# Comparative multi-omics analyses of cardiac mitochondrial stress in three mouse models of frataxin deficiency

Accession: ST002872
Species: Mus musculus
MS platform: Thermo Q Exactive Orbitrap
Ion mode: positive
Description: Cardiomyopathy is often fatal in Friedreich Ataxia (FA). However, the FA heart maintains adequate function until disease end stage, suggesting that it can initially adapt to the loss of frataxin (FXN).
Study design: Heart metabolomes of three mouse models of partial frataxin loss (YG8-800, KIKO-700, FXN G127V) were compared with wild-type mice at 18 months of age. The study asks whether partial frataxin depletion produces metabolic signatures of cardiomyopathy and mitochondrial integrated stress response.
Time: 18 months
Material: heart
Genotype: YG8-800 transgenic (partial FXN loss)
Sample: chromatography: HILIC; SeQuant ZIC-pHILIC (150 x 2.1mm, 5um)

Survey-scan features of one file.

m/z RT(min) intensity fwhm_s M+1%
468.016 12.42 3.1e4 11 -
735.118 12.42 2.8e4 17 -
198.168 12.42 2.8e4 346 -
224.083 12.42 2.7e4 338 -
224.128 12.42 2.6e4 43 -
775.098 12.42 2.5e4 9 -
458.181 12.44 2.7e5 14 25
625.115 12.44 2.1e5 10 20
255.064 12.44 1.1e5 12 -
335.073 12.44 8.9e4 9 -
874.096 12.44 8.8e4 10 31
716.179 12.44 6.7e4 11 -
288.064 12.44 6.1e4 15 -
668.077 12.44 4.9e4 10 -
443.047 12.44 3.1e4 26 -
227.115 12.44 3.1e4 11 -
177.088 12.44 2.9e4 20 -
158.117 12.44 2.5e4 41 -
472.000 12.47 9.8e4 12 -
422.036 12.47 5.1e4 19 -
382.101 12.47 4.6e4 11 -
632.147 12.47 4.2e4 7 -
899.027 12.47 4.2e4 10 -
612.180 12.47 2.3e4 10 -
246.109 12.49 1.1e5 15 -
273.147 12.49 9.8e4 14 -
270.148 12.49 3.6e4 9 -
193.133 12.49 3.2e4 107 -
130.122 12.49 2.9e4 17 -
119.035 12.49 2.7e4 31 -
347.149 12.51 1.5e5 14 -
469.049 12.51 3.8e4 10 -
115.063 12.51 2.6e4 7 -
187.126 12.51 2.4e4 67 -
231.134 12.51 2.3e4 239 -
160.061 12.51 2.3e4 35 -
300.191 12.51 2.3e4 11 -
630.070 12.53 7.6e4 10 -
569.978 12.53 3.2e4 9 -
227.100 12.53 2.4e4 6 -
164.056 12.55 1.8e5 19 -
137.059 12.55 1.4e5 34 -
667.954 12.55 2.7e4 5 -
776.082 12.57 9.2e4 10 -
248.090 12.57 9.1e4 21 -
547.997 12.57 5.2e4 11 -
113.090 12.57 4.3e4 19 -
798.064 12.57 2.9e4 9 -
675.048 12.57 2.5e4 6 -
706.064 12.57 2.3e4 5 -
191.066 12.59 2.7e5 9 9
226.038 12.59 2.5e5 9 -
138.055 12.59 2.5e5 17 -
266.088 12.59 9.6e4 40 -
248.019 12.59 9.3e4 7 -
168.065 12.59 7.1e4 14 -
144.065 12.61 1.6e5 19 -
371.036 12.61 1.3e5 11 -
208.027 12.61 7.6e4 9 -
330.129 12.61 7.3e4 10 -
229.083 12.61 7.0e4 11 -
526.013 12.61 5.8e4 13 -
221.077 12.61 5.2e4 9 -
488.003 12.61 4.7e4 16 -
136.066 12.61 4.5e4 14 -
281.099 12.61 3.7e4 49 -
264.072 12.61 3.1e4 34 -
487.116 12.61 3.1e4 11 -
344.085 12.61 2.8e4 7 -
371.057 12.61 2.8e4 7 -
256.165 12.61 2.7e4 168 -
164.008 12.61 2.5e4 42 -
272.087 12.61 2.4e4 20 -
134.045 12.63 7.0e4 19 -
221.149 12.63 6.6e4 14 -
425.035 12.63 5.1e4 20 -
745.911 12.63 4.7e4 14 -
248.077 12.63 4.3e4 18 -
751.088 12.63 3.4e4 6 -
447.031 12.63 3.2e4 6 -
300.084 12.65 3.7e5 9 10
202.107 12.65 1.8e5 10 -
112.050 12.65 1.6e5 20 -
688.065 12.65 5.8e4 20 -
767.894 12.65 5.0e4 16 -
123.044 12.65 3.9e4 13 -
270.064 12.65 3.3e4 11 -
665.946 12.65 2.8e4 15 -
266.159 12.65 2.7e4 15 -
239.139 12.67 2.4e5 61 13
116.011 12.67 1.5e5 13 -
196.961 12.67 1.1e5 10 -
400.900 12.67 9.1e4 11 -
166.049 12.67 7.6e4 46 -
346.040 12.67 7.3e4 18 -
180.086 12.67 7.0e4 11 -
567.969 12.67 4.8e4 15 -
531.863 12.67 3.8e4 18 -
140.070 12.67 3.2e4 320 -
228.123 12.67 3.1e4 49 -
294.937 12.67 2.9e4 13 -
311.964 12.67 2.9e4 6 -
507.918 12.67 2.8e4 9 -
654.769 12.67 2.7e4 19 -
425.044 12.67 2.7e4 11 -
179.048 12.67 2.7e4 37 -
409.941 12.67 2.7e4 10 -
221.021 12.67 2.7e4 7 -
333.086 12.67 2.4e4 42 -
336.893 12.69 2.6e5 22 -
146.980 12.69 1.9e5 42 -
140.011 12.69 1.8e5 14 -
98.984 12.69 1.2e5 15 -
392.914 12.69 3.8e4 9 -
658.740 12.69 2.4e4 8 -
271.105 12.69 2.2e4 10 -
144.982 12.71 4.2e5 41 -
438.841 12.71 4.0e5 22 -
433.886 12.71 2.8e5 16 -
146.027 12.71 2.0e5 11 -
353.920 12.71 1.0e5 23 -
480.935 12.71 4.7e4 19 -
120.966 12.71 3.7e4 20 -
263.027 12.71 3.0e4 31 -
399.904 12.71 2.5e4 13 -
161.992 12.71 2.5e4 25 -
454.815 12.71 2.4e4 19 -
396.860 12.71 2.4e4 36 -
244.118 12.71 2.4e4 38 -
260.052 12.74 1.2e5 16 -
218.943 12.74 4.3e4 23 -
414.896 12.74 4.1e4 23 -
382.959 12.74 4.0e4 15 -
476.826 12.74 2.7e4 19 -
514.836 12.74 2.3e4 22 -
262.139 12.76 1.5e5 11 11
263.052 12.76 1.2e5 11 -
460.823 12.76 1.2e5 28 -
414.883 12.76 7.3e4 38 -
357.933 12.76 4.7e4 42 -
242.042 12.76 4.3e4 13 -
540.833 12.76 4.0e4 23 -
573.819 12.76 2.9e4 15 -
195.003 12.76 2.9e4 42 -
710.048 12.76 2.8e4 27 -
600.894 12.76 2.3e4 8 -
109.028 12.78 2.6e5 11 -
207.005 12.78 1.2e5 13 -
290.145 12.78 6.3e4 11 -
578.774 12.78 3.8e4 19 -
320.019 12.78 3.1e4 9 -
291.129 12.80 2.7e5 10 10
160.133 12.80 2.5e5 8 -
132.071 12.80 1.1e5 12 -
206.066 12.80 1.1e5 11 -
151.625 12.80 6.1e4 9 -
305.000 12.80 5.3e4 19 -
191.102 12.80 3.4e4 8 -
224.031 12.80 2.9e4 10 -
285.034 12.80 2.8e4 8 -
145.985 12.80 2.7e4 42 -
269.116 12.80 2.5e4 8 -
225.015 12.82 8.8e4 19 -
399.985 12.84 2.6e4 15 -
498.808 12.84 2.3e4 32 -
127.039 12.86 2.9e4 25 -
193.002 12.86 2.6e4 52 -
298.992 12.88 4.0e4 19 -
497.962 12.88 3.5e4 18 -
266.042 12.88 2.7e4 9 -
543.048 12.88 2.3e4 14 -
301.152 12.91 2.8e5 14 10
276.107 12.91 1.7e5 13 16
243.074 12.91 1.6e5 22 -
402.977 12.91 6.6e4 15 -
502.917 12.91 3.5e4 19 -
521.066 12.91 2.7e4 9 -
716.179 12.95 8.9e4 18 29
631.149 12.95 7.9e4 12 -
212.106 12.95 4.9e4 10 -
358.593 12.95 3.7e4 14 -
289.114 12.97 5.1e4 17 -
219.005 12.97 4.1e4 12 -
313.029 12.97 3.8e4 12 -
265.055 12.97 3.5e4 23 -
273.036 12.99 5.3e4 13 -
338.901 13.04 5.1e4 37 -
240.924 13.06 1.3e5 35 -
416.872 13.06 1.2e5 40 -
158.922 13.06 3.8e4 32 -
380.111 13.06 3.1e4 14 -
358.875 13.08 1.4e5 33 -
330.072 13.08 7.4e4 35 -
478.834 13.08 4.1e4 19 -
427.095 13.08 3.0e4 12 -
458.860 13.08 2.9e4 19 -
436.865 13.08 2.5e4 33 -
438.854 13.10 4.1e4 33 -
164.930 13.10 3.9e4 24 -
394.091 13.10 3.6e4 12 -
76.076 13.10 3.0e4 63 -
436.878 13.10 2.4e4 30 -
310.113 13.14 1.1e5 12 -
460.836 13.17 4.8e4 18 -
188.115 13.17 3.5e4 6 -
278.909 13.17 2.6e4 26 -
418.842 13.17 2.4e4 23 -
142.948 13.19 3.0e5 32 -
380.857 13.19 9.7e4 19 -
212.105 13.19 3.8e4 6 -
375.223 13.19 3.7e4 13 -
136.057 13.19 2.9e4 12 -
142.050 13.19 2.7e4 24 -
382.865 13.19 2.4e4 18 -
234.077 13.21 3.0e5 25 7
262.906 13.21 1.5e5 18 -
198.027 13.21 6.6e4 6 -
360.883 13.21 4.1e4 21 -
360.140 13.21 3.2e4 17 -
688.136 13.21 2.7e4 13 -
300.891 13.21 2.5e4 13 -
255.097 13.23 2.4e5 34 12
183.974 13.23 9.7e4 37 -
250.050 13.23 2.3e4 28 -
154.058 13.25 3.4e5 5 -
664.115 13.25 3.0e5 5 -
98.984 13.25 2.9e5 5 -
173.020 13.25 2.7e5 5 -
84.044 13.25 2.6e5 7 -
144.101 13.25 2.4e5 5 -
134.044 13.25 1.9e5 5 -
101.059 13.25 1.5e5 9 -
149.023 13.25 1.5e5 5 -
159.076 13.25 1.4e5 9 -
137.045 13.25 1.1e5 5 -
241.154 13.25 8.9e4 150 -
107.070 13.25 8.7e4 5 -
166.086 13.25 8.5e4 22 -
170.092 13.25 6.9e4 10 -
113.059 13.25 6.2e4 6 -
140.082 13.25 4.3e4 62 -
370.052 13.25 3.6e4 37 -
168.101 13.25 3.4e4 9 -
106.050 13.25 3.3e4 10 -
151.049 13.25 3.1e4 12 -
613.158 13.25 2.5e4 11 -
169.985 13.27 9.1e4 7 -
178.992 13.27 3.9e4 10 -
386.046 13.29 1.9e5 7 -
171.076 13.29 1.6e5 9 -
178.122 13.29 3.4e4 68 -
402.977 13.29 2.6e4 12 -
167.048 13.31 1.5e5 25 -
132.086 13.31 9.6e4 12 -
143.048 13.31 7.6e4 6 -
176.103 13.31 6.9e4 9 -
185.128 13.31 4.9e4 18 -
684.202 13.31 3.4e4 73 -
156.138 13.31 3.3e4 94 -
759.221 13.31 2.9e4 28 -
346.124 13.31 2.3e4 10 -
132.082 13.33 4.1e5 5 -
283.018 13.33 3.2e5 12 7
132.072 13.33 2.6e5 5 -
152.056 13.33 2.2e5 10 -
132.084 13.33 2.2e5 9 -
268.103 13.33 2.1e5 7 -
633.017 13.33 8.0e4 11 -
589.043 13.33 7.4e4 16 -
220.117 13.33 7.4e4 16 -
305.000 13.33 3.9e4 11 -
239.102 13.33 3.2e4 285 -
115.063 13.33 2.6e4 36 -
209.128 13.33 2.5e4 12 -
123.092 13.33 2.2e4 108 -
369.249 13.35 2.0e5 16 22
725.924 13.35 6.7e4 27 -
131.081 13.35 4.9e4 387 -
624.094 13.35 3.4e4 7 -
164.082 13.35 2.5e4 7 -
554.077 13.35 2.3e4 7 -
325.153 13.38 3.3e4 29 -
163.075 13.38 2.7e4 157 -
747.907 13.38 2.4e4 6 -
366.096 13.40 1.5e5 10 -
871.060 13.40 9.3e4 9 -
284.052 13.40 7.3e4 11 -
354.284 13.40 5.0e4 390 -
266.042 13.40 4.2e4 12 -
935.031 13.40 4.1e4 14 -
298.187 13.40 3.3e4 26 -
665.037 13.40 2.5e4 9 -
543.047 13.40 2.4e4 6 -
108.081 13.40 2.3e4 333 -
109.028 13.40 2.3e4 9 -
97.027 13.40 2.3e4 12 -
127.039 13.42 3.4e5 12 7
768.031 13.42 2.5e5 10 20
207.005 13.42 1.2e5 12 -
790.013 13.42 8.3e4 12 -
98.984 13.42 7.2e4 15 -
521.066 13.42 6.7e4 7 -
538.083 13.42 5.9e4 11 -
507.963 13.44 1.1e5 17 -
567.061 13.44 4.5e4 11 -
260.052 13.44 4.0e4 14 -
551.951 13.44 3.8e4 20 -
302.063 13.44 3.3e4 7 -
609.008 13.44 3.1e4 19 -
242.042 13.44 2.3e4 10 -
140.011 13.46 9.3e4 16 -
213.094 13.46 8.0e4 24 -
589.991 13.46 7.5e4 16 -
400.243 13.46 5.4e4 49 -
144.138 13.46 4.9e4 26 -
589.009 13.46 4.0e4 14 -
190.156 13.46 3.7e4 12 -
164.070 13.46 2.8e4 336 -
365.206 13.46 2.4e4 50 -
529.970 13.48 3.9e5 11 32
206.077 13.48 3.4e5 21 10
546.998 13.48 1.7e5 14 22
627.947 13.48 1.6e5 21 -
225.072 13.48 8.4e4 24 -
183.061 13.48 6.5e4 19 -
126.999 13.48 3.7e4 16 -
631.018 13.48 3.5e4 16 -
184.045 13.48 2.5e4 16 -
185.077 13.48 2.4e4 11 -
591.982 13.48 2.3e4 9 -
389.095 13.50 1.9e5 11 14
181.028 13.50 1.0e5 24 -
205.154 13.50 5.8e4 16 -
333.057 13.50 5.8e4 12 -
545.958 13.50 3.7e4 30 -
125.090 13.50 2.6e4 167 -
142.122 13.52 5.8e4 420 -
222.055 13.52 4.5e4 20 -
196.080 13.52 3.9e4 15 -
164.056 13.54 1.9e5 25 -
347.149 13.54 1.5e5 28 14
212.105 13.54 9.7e4 19 -
605.979 13.54 8.4e4 22 -
208.075 13.54 5.4e4 21 -
168.069 13.54 5.1e4 31 -
351.068 13.54 4.2e4 11 -
228.170 13.54 3.7e4 21 -
119.060 13.54 2.6e4 367 -
146.060 13.54 2.5e4 286 -
102.128 13.54 2.3e4 283 -
222.112 13.54 2.3e4 141 -
189.153 13.54 2.2e4 5 -
458.181 13.56 1.9e5 29 21
212.087 13.56 1.0e5 40 -
248.090 13.56 6.6e4 43 -
372.544 13.56 6.5e4 11 -
507.971 13.56 5.4e4 20 -
257.149 13.56 4.7e4 139 -
628.949 13.56 4.0e4 19 62
166.053 13.56 3.3e4 14 -
505.003 13.56 3.1e4 18 -
649.927 13.56 2.9e4 10 -
332.185 13.56 2.7e4 92 -
217.107 13.56 2.5e4 109 -
82.674 13.56 2.2e4 8 -
627.200 13.58 3.9e4 13 -
719.089 13.58 3.2e4 31 -
567.969 13.58 2.3e4 31 -
912.004 13.60 8.6e4 14 35
933.984 13.60 4.7e4 11 -
175.144 13.60 3.8e4 30 -
212.091 13.62 1.5e5 26 -
212.081 13.62 3.5e4 13 -
423.182 13.62 3.1e4 21 -
82.674 13.62 3.0e4 8 -
766.063 13.65 5.4e4 13 -
448.973 13.65 4.4e4 11 -
566.077 13.65 4.1e4 11 -
177.088 13.65 2.6e4 42 -
277.102 13.65 2.4e4 6 -
410.086 13.67 3.6e4 9 -
113.034 13.67 2.4e4 19 -
426.991 13.69 1.7e5 13 13
152.070 13.69 5.6e4 340 -
649.942 13.69 2.8e4 21 -
90.055 13.71 3.0e5 265 -
234.087 13.71 1.3e5 23 11
551.967 13.71 7.5e4 19 -
320.108 13.71 2.8e4 10 -
199.108 13.71 2.5e4 71 -
141.102 13.71 2.3e4 335 -
450.018 13.73 4.6e4 22 -
252.993 13.75 3.2e4 9 -
308.108 13.75 2.5e4 13 -
340.080 13.77 1.6e5 22 -
394.091 13.77 4.3e4 10 -
348.140 13.77 4.2e4 10 -
253.081 13.77 2.3e4 44 -
263.087 13.79 1.2e5 10 13
136.057 13.79 6.1e4 10 -
